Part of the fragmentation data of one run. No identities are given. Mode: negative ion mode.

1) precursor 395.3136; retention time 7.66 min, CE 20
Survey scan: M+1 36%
64.005 4
65.001 100
133.949 6
144.013 9
147.002 12
149.039 2
181.163 2
243.168 3
292.318 5
317.103 2
322.656 8
378.751 5
393.251 2
395.314 7

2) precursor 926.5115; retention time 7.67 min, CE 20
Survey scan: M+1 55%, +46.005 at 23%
176.066 14
255.230 20
261.761 15
294.956 14
302.161 14
327.233 39
488.560 14
571.672 12
601.361 11
673.872 10
758.882 10
762.506 72
762.966 10
763.506 36
844.509 100
845.520 24
875.325 10
886.671 10

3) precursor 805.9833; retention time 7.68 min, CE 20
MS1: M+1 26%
78.918 5
270.023 4
294.980 6
318.028 9
394.237 9
404.215 5
442.903 5
484.116 12
509.988 13
577.805 13
583.759 14
623.414 8
649.992 6
664.890 7
706.459 5
731.592 12
760.176 8
805.985 100

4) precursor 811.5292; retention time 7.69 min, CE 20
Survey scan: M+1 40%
59.013 18
85.007 13
92.014 26
99.023 13
142.142 10
152.985 13
177.969 14
253.092 21
337.898 10
354.684 16
359.880 13
468.861 27
500.957 10
508.021 11
671.760 10
724.497 51
751.584 14
811.532 100

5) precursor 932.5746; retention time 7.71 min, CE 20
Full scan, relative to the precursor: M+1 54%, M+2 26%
131.990 19
132.145 7
445.025 8
450.009 9
456.944 11
480.246 7
541.101 7
558.267 6
590.156 6
784.949 20
796.508 7
850.570 40
851.584 14
851.615 7
870.634 6
872.553 100
873.552 17
873.641 6

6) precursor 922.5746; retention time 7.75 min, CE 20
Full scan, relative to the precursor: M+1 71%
141.017 100
190.969 7
199.983 5
243.906 5
375.753 4
389.209 8
430.384 6
544.585 4
554.145 5
568.801 7
624.129 4
651.083 5
661.484 4
766.530 6
851.483 5
856.506 15
857.527 7
922.570 5

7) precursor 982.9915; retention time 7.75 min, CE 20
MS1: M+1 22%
59.016 10
61.018 9
61.988 100
200.973 7
208.965 9
224.135 7
310.677 7
395.010 9
428.200 5
443.787 4
518.966 5
805.981 6
806.987 13
807.986 16
808.997 29
858.529 10
876.425 10
982.985 33

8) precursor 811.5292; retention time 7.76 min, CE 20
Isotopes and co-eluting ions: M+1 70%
59.011 12
78.956 9
85.009 11
129.032 8
164.169 16
169.003 19
198.926 14
221.047 10
305.236 17
366.382 10
392.218 17
647.647 16
693.058 11
702.136 10
724.494 57
751.568 9
752.576 9
811.529 100

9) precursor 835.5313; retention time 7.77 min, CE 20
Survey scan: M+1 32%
141.014 4
152.998 4
153.998 5
284.264 6
297.240 6
327.231 8
391.083 5
419.252 7
420.259 7
438.271 4
440.375 5
463.227 5
481.237 6
595.053 4
747.498 4
748.498 50
813.080 5
835.529 100

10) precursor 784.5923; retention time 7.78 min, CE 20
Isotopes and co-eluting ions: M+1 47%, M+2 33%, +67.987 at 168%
119.038 5
127.066 4
132.062 3
144.037 4
241.108 4
392.755 6
413.701 7
451.190 5
511.600 10
520.312 7
700.480 6
724.446 5
724.571 100
724.624 7
725.569 21
725.738 5
733.641 4
771.513 6

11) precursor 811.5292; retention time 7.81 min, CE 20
85.009 29
108.108 16
123.944 10
152.995 12
165.038 15
267.834 13
307.866 11
335.294 13
347.016 17
437.267 10
442.653 17
546.864 14
604.997 19
724.500 53
724.923 9
729.496 13
752.520 12
811.529 100

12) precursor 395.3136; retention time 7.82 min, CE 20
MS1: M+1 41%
48.949 4
52.998 4
59.015 18
64.005 6
65.002 100
100.937 2
116.954 3
131.057 6
241.022 6
265.129 4
271.233 4
286.189 6
305.813 7
305.966 3
313.162 5
335.253 9
373.321 5
395.314 9

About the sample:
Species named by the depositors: Mesocricetus auratus
Instrument: Agilent 6545 QTOF
Study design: Untargeted lipidomics of Syrian hamster brain across hibernation stages: torpor, arousal and euthermic control. The study uses iterative MS/MS to annotate brain lipids and re-identify a methylated lysophosphatidic acid that increases in torpor.
Preparation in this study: Right brain hemisphere snap-frozen, lipids extracted at CEMBIO; reversed-phase UHPLC (Poroshell 120 EC-C18) with Agilent 6545 QTOF-MS, positive and negative ESI, iterative MS/MS.
Sample: chromatography: Reversed phase; Agilent InfinityLab Poroshell 120 EC-C18 (100 x 3mm,2.7um); material: Brain
Data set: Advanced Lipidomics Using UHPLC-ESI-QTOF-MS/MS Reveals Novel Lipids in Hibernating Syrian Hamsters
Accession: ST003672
